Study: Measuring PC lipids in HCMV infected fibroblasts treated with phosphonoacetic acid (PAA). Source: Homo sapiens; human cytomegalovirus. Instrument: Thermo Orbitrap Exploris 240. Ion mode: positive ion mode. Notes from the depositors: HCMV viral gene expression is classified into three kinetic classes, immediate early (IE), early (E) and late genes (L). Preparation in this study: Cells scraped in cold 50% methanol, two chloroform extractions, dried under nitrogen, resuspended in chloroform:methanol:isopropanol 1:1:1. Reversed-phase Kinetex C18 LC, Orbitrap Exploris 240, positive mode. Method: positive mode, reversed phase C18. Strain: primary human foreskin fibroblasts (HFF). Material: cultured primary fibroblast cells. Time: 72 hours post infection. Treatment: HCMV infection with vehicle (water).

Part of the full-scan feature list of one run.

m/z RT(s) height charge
234.1852 1125 7.8e4 -
907.2600 1126 8.3e4 -
762.2184 1126 6.8e4 -
317.2410 1127 5.5e5 -
699.2562 1127 9.8e4 -
530.4203 1128 9.0e4 -
227.2062 1129 6.7e4 -
311.2945 1129 6.6e4 -
283.2631 1131 1.4e5 -
379.9163 1131 7.6e4 -
230.2114 1132 6.8e4 -
614.4835 1133 8.8e4 -
289.2097 1134 2.4e5 -
279.0933 1134 1.5e5 -
862.6469 1134 1.0e5 -
820.5213 1134 1.0e5 -
908.2582 1134 9.4e4 -
363.9437 1134 7.0e4 -
258.2699 1134 6.6e4 -
590.4777 1136 1.4e5 -
545.4393 1136 9.0e4 -
575.1750 1136 8.5e4 -
695.7211 1136 7.5e4 -
485.4674 1136 7.0e4 -
226.2166 1137 2.0e5 -
700.2541 1137 6.5e4 -
533.4029 1138 6.7e4 -
453.4778 1139 9.7e4 -
724.5340 1139 9.0e4 -
691.4048 1143 9.5e4 -
489.3127 1143 9.0e4 -
422.3264 1144 9.0e4 -
352.8976 1144 8.0e4 -
544.1372 1146 7.7e4 -
815.5848 1146 6.9e4 -
200.2009 1148 6.2e5 -
238.1026 1148 9.9e4 -
536.1652 1148 8.3e4 -
547.4184 1148 7.2e4 -
448.3419 1149 1.1e5 -
559.4933 1149 9.6e4 -
691.4046 1150 9.3e4 -
780.5677 1150 9.2e4 -
304.2287 1150 8.5e4 -
908.2581 1150 7.8e4 -
217.1070 1151 6.8e4 -
800.5947 1151 6.6e4 -
540.4467 1152 8.0e4 -
468.0051 1153 8.1e4 -
712.4862 1153 7.3e4 -
476.3732 1153 6.8e4 -
300.0721 1154 7.3e4 -
363.9442 1154 7.0e4 -
779.5565 1154 6.8e4 -
533.4029 1154 6.8e4 -
680.7030 1155 8.2e4 -
462.3580 1155 7.2e4 -
558.4516 1156 1.0e5 -
207.1856 1156 1.0e5 -
614.4833 1156 7.7e4 -
762.2175 1156 7.7e4 -
677.3894 1156 7.5e4 -
266.2226 1158 1.1e5 -
707.4912 1158 7.2e4 -
562.2813 1158 6.6e4 -
306.2904 1159 1.0e5 -
699.2557 1159 9.4e4 -
596.6086 1161 8.6e4 -
556.2547 1161 7.0e4 -
561.1595 1161 6.7e4 -
778.5897 1161 1.2e5 -
733.4515 1162 7.2e4 -
482.4046 1163 1.2e5 -
724.5339 1164 6.9e4 -
612.1829 1165 7.1e4 -
485.4675 1165 6.7e4 -
680.7025 1166 8.1e4 -
213.2042 1166 7.8e4 -
687.2008 1166 7.3e4 -
589.1903 1166 7.2e4 -
520.4358 1167 1.1e5 -
515.8913 1167 8.0e4 -
685.4355 1167 7.9e4 -
908.2586 1168 1.1e5 -
324.2467 1168 1.1e5 -
311.2944 1168 7.4e4 -
691.4053 1169 7.5e4 -
862.6470 1170 9.5e4 -
547.4184 1170 9.5e4 -
544.1374 1170 8.8e4 -
514.8448 1171 6.5e4 -
835.2394 1173 1.1e5 1
496.4199 1173 8.9e4 -
394.3466 1173 7.2e4 -
700.2529 1174 6.9e4 -
626.2822 1175 1.0e5 -
240.2322 1175 8.9e4 -
467.3824 1176 8.9e4 -
468.3888 1177 8.5e4 -
578.4410 1178 9.4e4 -
592.4570 1178 7.4e4 -
237.1962 1179 7.5e4 -
545.4390 1181 8.4e4 -
515.8908 1181 7.9e4 -
562.4016 1182 8.4e4 -
431.2376 1182 7.6e4 -
561.4340 1182 7.3e4 -
624.2358 1183 1.1e5 -
352.8976 1183 8.7e4 -
379.9164 1184 8.6e4 -
300.0722 1184 8.0e4 -
687.2017 1185 7.7e4 -
438.3785 1185 7.1e4 -
533.4392 1186 1.1e5 -
574.4464 1186 1.0e5 -
221.1172 1186 8.1e4 -
476.3735 1186 7.1e4 -
733.4518 1188 6.9e4 -
468.3891 1189 9.8e4 -
800.5939 1189 7.1e4 -
266.2227 1189 6.7e4 -
252.2070 1190 7.0e4 -
593.5978 1191 9.0e4 -
311.2344 1192 1.3e5 -
453.4779 1192 1.1e5 -
214.2165 1193 4.2e5 -
626.2818 1194 9.2e4 -
547.4185 1194 6.6e4 -
611.1846 1195 1.0e5 1
217.1071 1197 8.4e4 -
724.5341 1198 1.1e5 -
352.8977 1198 9.5e4 -
213.2042 1198 8.7e4 -
210.1852 1198 8.3e4 -
614.4832 1200 9.9e4 -
536.1651 1200 6.5e4 -
237.1961 1204 8.1e4 -
712.4861 1205 1.1e5 -
422.3268 1205 1.1e5 -
224.0868 1206 8.1e4 -
624.2360 1207 8.7e4 -
471.4521 1208 9.0e4 -
257.1875 1209 4.1e5 -
577.4205 1211 1.1e5 -
596.6085 1212 9.1e4 -
556.4414 1212 8.6e4 -
907.2599 1212 8.1e4 -
431.2376 1212 7.6e4 -
489.3127 1212 7.0e4 -
562.4464 1213 1.2e5 -
443.2200 1213 8.0e4 -
680.7024 1214 1.0e5 -
236.1726 1214 8.4e4 -
467.3823 1214 7.2e4 -
394.3466 1214 6.5e4 -
438.3786 1215 8.3e4 -
561.1594 1215 7.8e4 -
238.1025 1215 7.6e4 -
512.4154 1216 9.0e4 -
207.1855 1218 8.4e4 -
687.2015 1219 8.3e4 -
558.4516 1220 8.5e4 -
476.3737 1220 7.0e4 -
724.5339 1222 9.9e4 -
545.4394 1222 9.5e4 -
515.8915 1222 8.5e4 -
547.4184 1222 7.6e4 -
533.4029 1223 8.7e4 -
540.4469 1223 7.2e4 -
804.6046 1223 7.0e4 -
423.3259 1224 1.1e5 -
444.4046 1224 9.6e4 -
238.1025 1224 9.4e4 -
240.2322 1224 8.1e4 -
298.2112 1224 7.5e4 -
507.4230 1224 6.9e4 -
452.3939 1224 6.7e4 -
535.8244 1225 8.1e4 -
862.6471 1225 7.6e4 -
514.8448 1226 1.7e5 -
453.3669 1226 9.6e4 -
467.3826 1226 8.4e4 -
593.5979 1226 7.3e4 -
468.3890 1226 6.6e4 -
680.7027 1227 7.5e4 -
550.2594 1227 6.5e4 -
363.9442 1228 8.9e4 -
394.3466 1228 7.1e4 -
556.2554 1229 8.3e4 -
575.1752 1229 7.7e4 -
691.4051 1230 7.0e4 -
700.2535 1232 7.8e4 -
872.6508 1233 8.9e4 -
379.9166 1233 8.9e4 -
653.6747 1234 1.4e5 -
216.1958 1234 8.9e4 -
312.3259 1234 8.5e4 -
719.4365 1234 7.7e4 -
753.5682 1235 1.0e5 -
562.4016 1235 8.2e4 -
